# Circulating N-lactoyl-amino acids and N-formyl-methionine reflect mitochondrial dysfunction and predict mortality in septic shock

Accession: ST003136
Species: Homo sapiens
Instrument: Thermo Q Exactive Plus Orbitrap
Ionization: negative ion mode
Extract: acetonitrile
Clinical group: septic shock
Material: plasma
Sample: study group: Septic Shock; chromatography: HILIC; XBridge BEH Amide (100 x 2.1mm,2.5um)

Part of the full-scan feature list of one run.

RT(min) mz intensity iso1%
1.45 112.986 3.4e7 -
1.45 114.936 1.2e7 -
1.45 246.008 1.2e7 8
1.45 230.997 1.2e7 -
1.45 199.170 1.1e7 -
1.45 224.564 5.4e6 -
1.45 121.030 4.4e6 -
1.45 295.957 3.5e6 7
1.45 197.155 2.9e6 14
1.45 225.070 2.6e6 26
1.45 225.060 2.0e6 23
1.45 461.033 2.0e6 -
1.45 297.244 1.4e6 22
1.47 230.013 2.0e8 8
1.47 283.957 1.4e7 6
1.47 101.061 3.8e6 -
1.49 193.135 2.2e7 12
1.49 181.992 1.2e7 8
1.49 250.014 4.6e6 7
1.49 115.040 1.5e6 -
1.51 260.023 1.5e7 10
1.51 293.176 8.5e6 19
1.51 421.224 7.0e6 27
1.51 840.576 4.9e6 46
1.51 188.002 2.5e6 6
1.51 183.139 1.9e6 11
1.53 230.078 1.1e8 9
1.53 126.031 5.5e7 5
1.53 170.057 2.9e7 7
1.53 140.047 9.4e6 5
1.53 110.036 2.0e6 5
1.55 150.056 2.2e7 8
1.55 443.220 4.2e6 25
1.55 169.123 3.7e6 11
1.55 213.063 2.8e6 7
1.55 137.024 1.6e6 -
1.57 157.123 6.1e6 10
1.57 816.577 4.7e6 46
1.57 818.590 1.8e6 45
1.57 425.255 1.5e6 26
1.59 155.108 1.3e7 10
1.59 167.035 2.9e6 -
1.59 148.041 2.7e6 8
1.59 199.098 2.0e6 11
1.59 156.067 1.7e6 -
1.61 186.052 6.3e7 6
1.61 246.073 4.3e7 9
1.61 112.015 4.0e7 3
1.61 165.092 1.7e7 11
1.61 168.042 1.3e7 6
1.61 143.108 1.0e7 8
1.61 222.029 9.3e6 -
1.61 142.026 7.5e6 4
1.61 123.020 6.4e6 6
1.61 229.058 6.4e6 7
1.61 138.031 6.2e6 5
1.61 82.954 5.8e6 -
1.61 155.046 3.9e6 6
1.61 156.042 3.8e6 -
1.61 207.114 3.4e6 9
1.61 151.040 3.3e6 8
1.61 95.025 2.9e6 4
1.61 224.026 2.9e6 -
1.61 107.050 2.8e6 5
1.61 232.058 2.8e6 7
1.61 84.951 2.1e6 -
1.61 213.150 1.8e6 11
1.61 352.152 1.6e6 -
1.61 187.134 1.5e6 9
1.63 233.013 1.5e7 -
1.63 316.115 3.7e6 12
1.63 182.046 3.1e6 8
1.63 153.056 2.5e6 9
1.65 129.056 2.7e7 7
1.65 345.073 5.9e6 17
1.67 249.048 3.9e6 8
1.67 329.078 2.2e6 17
1.71 603.258 2.2e6 33
1.71 580.363 1.8e6 33
1.73 554.347 6.0e6 29
1.73 516.156 4.5e6 26
1.73 578.347 1.8e6 31
1.75 110.976 4.0e6 -
1.77 87.009 2.7e6 -
1.77 243.899 2.1e6 -
1.79 146.966 2.3e6 -
1.81 263.023 2.5e6 9
1.83 129.031 6.5e6 4
1.83 90.019 2.9e6 -
1.83 141.092 1.8e6 -
1.85 87.009 5.2e6 3
1.85 114.020 1.4e6 5
1.93 100.004 3.4e6 3
1.97 115.040 8.2e6 6
1.97 155.002 3.4e6 3
1.99 115.076 1.9e6 7
2.01 255.056 3.3e6 9
2.01 127.076 1.7e6 8
2.03 165.056 2.2e6 9
2.03 80.917 2.0e6 -
